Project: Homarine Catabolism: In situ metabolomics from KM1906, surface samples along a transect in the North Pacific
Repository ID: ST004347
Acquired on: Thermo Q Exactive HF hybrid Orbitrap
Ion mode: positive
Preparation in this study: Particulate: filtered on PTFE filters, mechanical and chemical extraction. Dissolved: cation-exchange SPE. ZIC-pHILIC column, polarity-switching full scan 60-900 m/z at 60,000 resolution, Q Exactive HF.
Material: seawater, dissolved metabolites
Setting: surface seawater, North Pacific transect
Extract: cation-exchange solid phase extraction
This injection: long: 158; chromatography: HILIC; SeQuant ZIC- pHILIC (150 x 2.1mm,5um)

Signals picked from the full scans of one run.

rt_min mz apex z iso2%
20.87 480.856 2.0e4 - -
20.87 333.056 1.9e4 - -
20.87 99.067 1.9e4 - -
20.89 142.996 2.5e4 - -
20.89 84.045 2.0e4 - -
20.89 124.041 2.0e4 - -
20.89 192.138 1.8e4 - -
20.89 156.077 1.7e4 - -
20.89 353.905 1.7e4 - -
20.89 381.880 1.6e4 - -
20.89 179.064 1.6e4 - -
20.90 358.918 1.7e4 - -
20.90 135.067 1.6e4 - -
20.92 149.060 6.0e4 - -
20.92 120.056 4.5e4 - -
20.92 111.044 1.5e4 - -
20.94 151.112 3.6e4 - -
20.94 183.138 1.8e4 - -
20.94 157.086 1.8e4 - -
20.94 101.079 1.6e4 - -
20.95 128.071 1.6e4 - -
20.97 276.921 1.7e4 - -
20.98 124.041 2.4e4 - -
20.98 240.142 1.7e4 - -
20.98 211.062 1.6e4 - -
20.98 195.088 1.5e4 - -
20.98 86.097 1.4e4 - -
21.01 398.913 2.0e4 - -
21.01 144.081 2.0e4 - -
21.01 300.928 1.7e4 - -
21.01 224.100 1.5e4 - -
21.03 159.030 5.8e4 - -
21.03 84.056 4.5e4 - -
21.03 213.278 1.9e4 - -
21.03 262.900 1.5e4 - -
21.04 492.324 1.7e4 - -
21.06 274.994 1.6e4 - -
21.06 480.857 1.5e4 - -
21.06 456.883 1.4e4 - -
21.08 121.101 2.0e4 - -
21.09 91.042 5.6e4 - -
21.09 81.070 1.8e4 - -
21.09 119.086 1.6e4 - -
21.11 210.930 1.7e4 - -
21.12 552.871 1.6e4 - -
21.12 184.133 1.4e4 - -
21.14 195.122 1.8e4 - -
21.14 108.045 1.7e4 - -
21.14 198.950 1.5e4 - -
21.18 77.039 5.3e4 - -
21.18 180.940 1.7e4 - -
21.18 222.966 1.5e4 - -
21.20 115.095 4.7e4 - -
21.20 381.880 1.8e4 - -
21.20 128.082 1.5e4 - -
21.22 110.060 2.2e4 - -
21.22 207.018 1.6e4 - -
21.22 192.138 1.6e4 - -
21.22 404.858 1.4e4 - -
21.23 99.067 1.6e4 - -
21.23 414.836 1.5e4 - -
21.23 289.248 1.5e4 - -
21.23 251.985 1.5e4 - -
21.23 473.898 1.4e4 - -
21.25 123.117 3.7e4 - -
21.25 181.939 2.5e4 - -
21.25 182.165 2.0e4 - -
21.25 259.916 1.9e4 - -
21.25 392.960 1.7e4 - -
21.25 336.859 1.7e4 - -
21.25 179.010 1.7e4 - -
21.25 380.858 1.6e4 - -
21.25 150.091 1.6e4 - -
21.25 506.852 1.6e4 - -
21.26 141.091 3.5e4 - -
21.26 105.070 2.0e4 - -
21.26 153.127 1.7e4 - -
21.26 301.884 1.5e4 - -
21.28 255.116 2.0e4 - -
21.28 496.871 1.6e4 - -
21.28 352.921 1.4e4 - -
21.29 97.065 2.8e4 - -
21.29 212.165 1.9e4 - -
21.29 379.901 1.5e4 - -
21.31 126.066 2.9e4 - -
21.31 158.118 1.8e4 - -
21.34 77.039 4.3e4 - -
21.34 230.140 2.1e4 - -
21.34 440.906 1.8e4 - -
21.34 109.076 1.6e4 - -
21.34 142.086 1.4e4 - -
21.36 127.075 2.6e4 - -
21.36 195.122 1.7e4 - -
21.36 240.142 1.7e4 - -
21.36 137.096 1.6e4 - -
21.36 480.859 1.5e4 - -
21.36 113.096 1.5e4 - -
21.37 111.039 1.6e4 - -
21.37 221.017 1.5e4 - -
21.37 302.882 1.4e4 - -
21.39 304.937 1.8e4 - -
21.39 273.960 1.5e4 - -
21.42 136.076 2.1e4 - -
21.42 280.162 1.5e4 - -
21.42 453.881 1.4e4 - -
21.42 170.118 1.4e4 - -
21.43 104.107 1.8e4 - -
21.43 210.930 1.8e4 - -
21.43 276.920 1.8e4 - -
21.43 340.268 1.5e4 - -
21.45 100.040 2.2e4 - -
21.45 462.147 1.6e4 - -
21.45 91.030 1.4e4 - -
21.46 142.004 4.1e4 - -
21.46 111.044 1.7e4 - -
21.46 213.077 1.6e4 - -
21.46 423.869 1.5e4 - -
21.46 164.971 1.5e4 - -
21.48 109.065 2.3e4 - -
21.48 294.972 1.9e4 - -
21.48 300.928 1.5e4 - -
21.50 107.086 4.3e4 - -
21.50 404.859 1.7e4 - -
21.51 261.121 1.6e4 - -
21.51 140.107 1.5e4 - -
21.51 84.045 1.4e4 - -
21.54 216.159 1.9e4 - -
21.54 358.919 1.8e4 - -
21.56 77.039 4.8e4 - -
21.56 124.041 3.0e4 - -
21.56 496.871 2.0e4 - -
21.56 373.946 1.6e4 - -
21.56 82.066 1.5e4 - -
21.57 139.112 3.0e4 - -
21.57 159.149 1.7e4 - -
21.57 198.950 1.5e4 - -
21.57 236.898 1.4e4 - -
21.59 374.857 1.8e4 - -
21.59 202.180 1.4e4 - -
21.60 153.091 3.3e4 - -
21.60 166.064 2.4e4 - -
21.60 136.112 1.4e4 - -
21.62 334.090 2.2e4 - -
21.62 475.893 2.0e4 - -
21.62 218.984 1.8e4 - -
21.62 227.252 1.8e4 - -
21.62 266.915 1.6e4 - -
21.65 392.960 1.6e4 - -
21.65 156.077 1.6e4 - -
21.65 99.067 1.6e4 - -
21.65 188.942 1.5e4 - -
21.65 447.347 1.4e4 - -
21.67 125.071 7.0e4 - -
21.67 111.081 2.9e4 - -
21.67 125.096 2.7e4 - -
21.67 246.923 1.6e4 - -
21.67 125.090 1.6e4 - -
21.68 309.041 6.1e4 - -
21.68 77.039 5.1e4 - -
21.68 156.991 4.4e4 - -
21.68 117.066 1.8e4 - -
21.68 100.025 1.7e4 - -
21.68 362.929 1.7e4 - -
21.68 335.978 1.7e4 - -
21.68 172.097 1.6e4 - -
21.68 183.138 1.6e4 - -
21.68 170.118 1.5e4 - -
21.68 170.154 1.5e4 - -
21.70 213.278 1.9e4 - -
21.70 380.859 1.8e4 - -
21.70 506.853 1.7e4 - -
21.70 214.905 1.6e4 - -
21.70 146.926 1.6e4 - -
21.70 119.086 1.4e4 - -
21.71 138.091 1.4e4 - -
21.73 124.041 2.1e4 - -
21.73 111.039 1.7e4 - -
21.73 280.911 1.6e4 - -
21.73 274.274 1.4e4 - -
21.76 492.324 1.7e4 - -
21.76 181.939 1.4e4 - -
21.78 80.050 6.9e4 - -
21.78 182.027 1.6e4 - -
21.81 273.960 1.5e4 - -
21.82 108.045 2.0e4 - -
21.82 157.086 1.6e4 - -
21.84 122.071 3.9e4 - -
21.84 226.904 2.1e4 - -
21.84 195.138 1.8e4 - -
21.84 178.123 1.5e4 - -
21.85 109.076 1.6e4 - -
21.87 438.842 2.6e4 - -
21.87 249.185 1.8e4 - -
21.87 227.249 1.7e4 - -
21.88 236.113 5.5e4 - -
21.88 462.147 1.8e4 - -
21.88 99.044 1.6e4 - -
21.88 289.248 1.6e4 - -
21.92 346.882 1.5e4 - -
